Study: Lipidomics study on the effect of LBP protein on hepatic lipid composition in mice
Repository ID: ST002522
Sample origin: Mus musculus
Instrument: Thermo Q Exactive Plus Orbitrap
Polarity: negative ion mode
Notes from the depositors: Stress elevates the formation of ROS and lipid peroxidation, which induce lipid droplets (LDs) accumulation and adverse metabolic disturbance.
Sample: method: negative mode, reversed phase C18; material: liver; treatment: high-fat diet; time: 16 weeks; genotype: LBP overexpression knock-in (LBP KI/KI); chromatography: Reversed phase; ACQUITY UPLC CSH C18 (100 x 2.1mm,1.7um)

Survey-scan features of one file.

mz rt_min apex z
916.525 11.15 9.2e4 -
808.498 11.15 9.2e4 1
248.898 11.15 8.6e4 -
400.907 11.15 8.1e4 -
254.937 11.15 4.7e4 -
550.859 11.15 4.0e4 -
299.184 11.15 4.0e4 -
276.797 11.17 2.7e5 -
374.904 11.17 1.4e5 -
238.930 11.17 1.3e5 -
536.881 11.17 9.1e4 -
572.850 11.17 8.7e4 -
816.608 11.17 6.6e4 -
624.865 11.17 6.1e4 -
404.927 11.17 5.8e4 -
300.900 11.17 5.5e4 -
566.834 11.17 5.5e4 -
452.845 11.17 5.4e4 -
604.807 11.17 5.3e4 -
526.864 11.17 5.3e4 -
588.821 11.17 5.2e4 -
376.901 11.17 5.2e4 -
240.927 11.17 4.8e4 -
646.853 11.17 4.7e4 -
401.923 11.17 4.7e4 -
385.936 11.17 4.6e4 -
469.910 11.17 4.2e4 -
333.936 11.17 4.1e4 -
492.895 11.17 4.0e4 -
260.770 11.17 3.8e4 -
211.881 11.20 2.1e5 -
442.891 11.20 1.5e5 -
510.878 11.20 1.2e5 -
666.837 11.20 9.0e4 -
504.862 11.20 8.9e4 -
768.477 11.20 8.0e4 -
372.899 11.20 7.3e4 -
498.913 11.20 5.9e4 -
252.776 11.20 4.9e4 -
412.849 11.20 4.6e4 -
512.875 11.20 4.2e4 -
686.833 11.20 4.1e4 -
726.540 11.22 2.0e5 -
537.485 11.22 1.4e5 1
375.875 11.22 6.5e4 -
520.832 11.22 5.3e4 -
334.895 11.22 4.8e4 -
580.862 11.22 4.3e4 -
398.852 11.22 3.8e4 -
1010.548 11.24 1.6e5 1
1078.536 11.24 8.6e4 -
392.893 11.24 5.1e4 -
1021.514 11.24 4.1e4 -
965.613 11.27 1.5e5 1
796.559 11.27 1.1e5 -
985.631 11.27 6.6e4 -
253.106 11.27 4.3e4 -
202.938 11.27 4.3e4 -
411.879 11.27 4.0e4 -
870.618 11.29 1.5e5 -
702.540 11.29 1.3e5 1
1536.867 11.29 1.0e5 -
214.992 11.29 4.8e4 -
1207.710 11.31 1.7e5 1
214.998 11.31 1.4e5 -
301.543 11.31 1.1e5 -
1162.509 11.31 5.1e4 -
460.328 11.31 5.0e4 -
245.101 11.31 4.0e4 -
939.598 11.34 2.9e5 1
752.556 11.34 2.9e5 1
1030.548 11.34 2.8e5 1
1046.520 11.34 2.6e5 1
958.549 11.34 2.5e5 1
916.565 11.34 1.7e5 1
1114.508 11.34 1.7e5 1
772.581 11.34 1.7e5 -
1026.536 11.34 1.6e5 1
1007.586 11.34 1.5e5 1
1688.193 11.34 1.4e5 1
778.570 11.34 1.4e5 -
984.554 11.34 1.3e5 1
1094.523 11.34 1.1e5 1
225.147 11.34 9.9e4 -
361.161 11.34 9.8e4 -
1019.536 11.34 9.1e4 -
793.594 11.34 8.5e4 -
1042.518 11.34 7.1e4 -
215.067 11.34 7.0e4 -
201.148 11.34 6.3e4 -
1275.697 11.34 6.3e4 -
271.005 11.34 5.6e4 -
1075.575 11.34 5.5e4 -
467.240 11.34 5.5e4 -
929.572 11.34 5.4e4 -
228.958 11.34 4.9e4 -
231.003 11.34 4.6e4 -
201.939 11.34 4.3e4 -
208.151 11.36 2.8e5 -
884.564 11.36 2.7e5 1
728.555 11.36 2.7e5 1
849.593 11.36 1.9e5 1
914.509 11.36 1.8e5 1
1098.533 11.36 1.7e5 1
1172.537 11.36 1.5e5 1
208.401 11.36 1.5e5 -
756.550 11.36 1.4e5 -
974.531 11.36 1.4e5 -
946.582 11.36 1.4e5 1
952.553 11.36 1.3e5 1
1166.520 11.36 1.3e5 1
208.157 11.36 1.3e5 -
493.239 11.36 1.1e5 -
204.955 11.36 8.8e4 -
861.581 11.36 7.3e4 -
275.148 11.36 6.4e4 -
297.169 11.36 6.1e4 -
1120.528 11.36 6.0e4 -
215.163 11.36 5.9e4 -
296.229 11.36 5.7e4 -
313.200 11.36 5.4e4 -
1091.515 11.36 5.4e4 -
213.148 11.36 5.2e4 -
346.016 11.36 4.9e4 -
818.567 11.38 1.9e5 -
950.605 11.38 1.8e5 1
1500.903 11.38 1.2e5 1
1014.570 11.38 1.2e5 1
1182.493 11.38 9.9e4 1
1234.507 11.38 8.9e4 -
1240.525 11.38 8.5e4 1
1052.539 11.38 8.3e4 1
271.117 11.38 7.1e4 -
908.634 11.38 6.7e4 -
215.024 11.38 6.4e4 -
241.179 11.38 5.8e4 -
299.000 11.38 5.1e4 -
273.133 11.38 4.5e4 -
221.153 11.38 4.3e4 -
506.333 11.38 4.1e4 -
930.541 11.40 1.5e5 -
253.143 11.40 6.5e4 -
327.252 11.40 4.2e4 -
221.116 11.40 4.1e4 -
207.101 11.40 4.1e4 -
768.550 11.43 3.0e5 1
923.642 11.43 2.6e5 1
991.630 11.43 1.4e5 -
1059.617 11.45 5.7e4 -
238.868 11.45 4.8e4 -
214.992 11.45 4.6e4 -
218.981 11.45 4.5e4 -
513.376 11.45 3.9e4 -
994.593 11.47 1.7e5 1
1062.579 11.47 9.9e4 1
1033.602 11.47 7.1e4 -
848.590 11.47 5.1e4 -
356.920 11.47 5.0e4 -
897.627 11.50 2.2e5 -
965.613 11.50 1.2e5 -
469.107 11.52 4.6e4 -
656.813 11.52 4.1e4 -
681.508 11.56 2.9e5 1
776.556 11.56 2.6e5 1
728.556 11.56 2.3e5 1
1211.744 11.56 1.3e5 1
262.878 11.56 1.1e5 -
588.688 11.56 1.1e5 -
249.806 11.56 4.3e4 -
587.687 11.56 4.3e4 -
594.849 11.56 4.3e4 -
885.545 11.56 4.2e4 -
718.535 11.59 2.5e5 1
1233.724 11.59 5.3e4 1
1130.567 11.59 4.7e4 -
627.529 11.61 2.0e5 -
728.808 11.61 4.7e4 -
424.909 11.61 4.4e4 -
707.524 11.63 1.7e5 1
384.873 11.63 6.2e4 -
550.859 11.63 5.8e4 -
752.556 11.65 9.3e4 -
247.808 11.68 1.2e5 -
838.554 11.68 8.9e4 -
958.468 11.68 6.7e4 -
712.834 11.68 5.5e4 -
1026.456 11.68 4.9e4 -
282.250 11.68 4.7e4 -
948.512 11.70 3.1e5 1
1016.500 11.70 1.6e5 1
802.510 11.70 1.4e5 1
874.509 11.70 9.3e4 1
942.496 11.70 8.8e4 -
1084.487 11.70 8.7e4 -
870.496 11.70 8.6e4 -
1010.484 11.70 7.1e4 1
938.485 11.70 6.5e4 -
820.583 11.70 6.5e4 -
864.500 11.70 5.7e4 -
896.500 11.70 4.1e4 -
223.976 11.70 4.0e4 -
862.554 11.72 2.3e5 1
826.637 11.72 1.6e5 1
662.570 11.72 1.3e5 1
930.541 11.72 1.0e5 -
458.878 11.72 9.0e4 -
908.544 11.72 7.1e4 -
430.859 11.72 5.1e4 -
718.460 11.75 3.1e5 1
653.544 11.75 9.9e4 -
817.609 11.75 9.6e4 1
652.541 11.75 7.3e4 -
520.833 11.75 6.6e4 -
392.835 11.75 4.2e4 -
882.529 11.77 2.9e5 1
790.593 11.77 2.5e5 1
582.877 11.77 2.3e5 -
636.554 11.77 2.2e5 1
868.606 11.77 1.5e5 1
626.525 11.77 1.2e5 -
521.910 11.77 5.9e4 -
215.063 11.77 4.7e4 -
244.886 11.79 5.3e4 -
1550.883 11.82 1.6e5 1
498.912 11.82 6.1e4 -
939.625 11.82 5.0e4 -
852.652 11.84 6.2e4 -
702.808 11.84 5.9e4 -
214.953 11.84 4.7e4 -
314.930 11.84 4.7e4 -
472.914 11.84 4.7e4 -
884.634 11.86 2.1e5 -
911.644 11.86 1.6e5 1
875.682 11.86 1.1e5 1
979.630 11.86 7.2e4 1
952.621 11.86 5.7e4 -
400.845 11.86 5.3e4 -
536.819 11.86 4.6e4 -
576.860 11.89 7.4e4 -
846.618 11.91 9.6e4 1
1279.817 11.91 8.7e4 1
761.589 11.91 5.3e4 -
377.083 11.91 4.4e4 -
312.873 11.91 4.2e4 -
604.806 11.91 3.9e4 -
770.566 11.93 3.1e5 1
802.573 11.93 1.9e5 1
953.616 11.93 1.7e5 1
849.666 11.93 1.2e5 -
1263.824 11.93 1.1e5 1
1021.603 11.93 7.6e4 -
910.650 11.93 4.8e4 -
1089.589 11.93 4.5e4 -
215.027 11.93 4.1e4 -
846.559 11.96 1.8e5 1
914.547 11.96 1.0e5 1
508.873 11.96 9.4e4 -
672.856 11.96 6.3e4 -
257.210 11.96 4.1e4 -
650.795 11.96 4.1e4 -
792.609 11.98 8.2e4 1
452.861 11.98 4.9e4 -
464.878 11.98 3.9e4 -
634.821 12.00 6.2e4 -
940.628 12.00 5.2e4 -
511.850 12.00 4.9e4 -
776.812 12.00 4.7e4 -
479.866 12.00 4.7e4 -
614.825 12.00 3.9e4 -
691.461 12.02 1.8e5 1
586.686 12.02 5.7e4 -
214.992 12.02 5.7e4 -
636.823 12.02 4.2e4 -
792.790 12.02 4.2e4 -
510.878 12.05 1.8e5 -
656.882 12.05 1.6e5 -
694.460 12.05 1.3e5 1
609.554 12.05 7.1e4 -
512.875 12.05 6.8e4 -
398.852 12.05 5.7e4 -
594.848 12.05 5.2e4 -
466.839 12.05 4.7e4 -
730.821 12.05 4.7e4 -
740.780 12.05 3.9e4 -
843.655 12.07 1.5e5 -
1209.726 12.07 9.8e4 1
644.847 12.07 6.4e4 -
589.898 12.07 4.4e4 -
350.123 12.07 4.2e4 -
1187.744 12.09 3.2e5 1
604.868 12.09 9.9e4 -
498.846 12.09 6.5e4 -
401.923 12.09 6.0e4 -
215.066 12.09 5.5e4 -
724.802 12.09 5.4e4 -
868.639 12.09 5.1e4 -
686.834 12.09 4.3e4 -
574.846 12.09 4.2e4 -
260.770 12.09 4.2e4 -
780.587 12.12 1.7e5 1
656.814 12.12 5.8e4 -
580.863 12.12 5.5e4 -
395.905 12.12 4.1e4 -
546.835 12.14 5.2e4 -
786.839 12.14 4.8e4 -
732.476 12.16 1.1e5 -
646.853 12.16 8.2e4 -
526.864 12.16 6.1e4 -
734.825 12.19 7.3e4 -
708.825 12.19 6.4e4 -
380.861 12.19 4.5e4 -
265.949 12.19 4.2e4 -
438.871 12.19 3.8e4 -
706.460 12.21 2.3e5 1
624.554 12.21 1.4e5 -
624.865 12.21 8.7e4 -
614.525 12.21 8.5e4 -
714.839 12.21 5.3e4 -
792.856 12.21 4.9e4 -
470.869 12.21 4.1e4 -
254.915 12.23 2.3e5 -
442.891 12.23 2.1e5 -
578.866 12.23 1.4e5 -
822.598 12.23 6.2e4 -
492.895 12.23 6.0e4 -
796.582 12.23 5.1e4 -
672.792 12.23 5.1e4 -
448.848 12.23 4.7e4 -
660.820 12.25 7.7e4 -
252.776 12.25 6.9e4 -
296.888 12.25 5.9e4 -
469.910 12.25 5.3e4 -
827.386 12.25 4.4e4 1
352.910 12.25 4.3e4 -
728.556 12.28 3.0e5 1
588.688 12.28 1.3e5 -
846.559 12.28 9.2e4 -
380.712 12.28 8.4e4 -
796.543 12.28 5.9e4 -
914.545 12.28 5.3e4 -
614.825 12.28 3.8e4 -
211.881 12.30 2.5e5 -
598.850 12.30 2.0e5 -
724.869 12.30 8.0e4 -
588.821 12.30 6.5e4 -
692.852 12.30 6.0e4 -
262.767 12.30 4.9e4 -
500.850 12.30 4.3e4 -
662.835 12.30 4.2e4 -
262.805 12.30 4.0e4 -
582.805 12.30 4.0e4 -
536.881 12.32 1.2e5 -
444.888 12.32 7.9e4 -
432.862 12.32 4.9e4 -
571.866 12.32 4.9e4 -
537.897 12.32 4.7e4 -
568.836 12.32 4.6e4 -
254.773 12.32 4.6e4 -
846.663 12.35 2.2e5 -
814.636 12.35 1.7e5 1
836.632 12.35 1.1e5 1
618.847 12.35 5.7e4 -
834.618 12.37 2.6e5 1
928.621 12.37 1.2e5 1
1016.721 12.37 1.2e5 -
565.517 12.37 5.8e4 -
214.992 12.37 4.3e4 -
1197.606 12.39 1.5e5 1
1051.599 12.39 1.4e5 1
1123.600 12.39 8.9e4 -
335.889 12.39 8.7e4 -
1265.593 12.39 6.6e4 -
279.855 12.39 6.6e4 -
460.327 12.39 5.1e4 -
253.106 12.39 4.7e4 -
231.869 12.39 4.1e4 -
1129.618 12.42 2.9e5 1
915.624 12.42 2.3e5 1
987.629 12.42 1.7e5 1
983.611 12.42 1.7e5 1
1055.615 12.42 1.6e5 1
1003.600 12.42 1.3e5 -
1071.586 12.42 1.3e5 1
909.632 12.42 1.2e5 -
939.577 12.42 1.1e5 -
1139.573 12.42 1.1e5 1
214.418 12.42 1.1e5 -
797.649 12.42 1.0e5 1
942.644 12.42 8.6e4 -
874.660 12.42 8.4e4 -
1009.620 12.42 7.8e4 1
941.632 12.42 7.5e4 -
1119.585 12.42 7.2e4 1
1259.574 12.42 7.0e4 -
1187.572 12.42 5.8e4 -
850.644 12.42 5.6e4 -
214.424 12.42 5.2e4 -
368.906 12.42 3.9e4 -
990.705 12.44 1.7e5 1
493.239 12.44 9.4e4 -
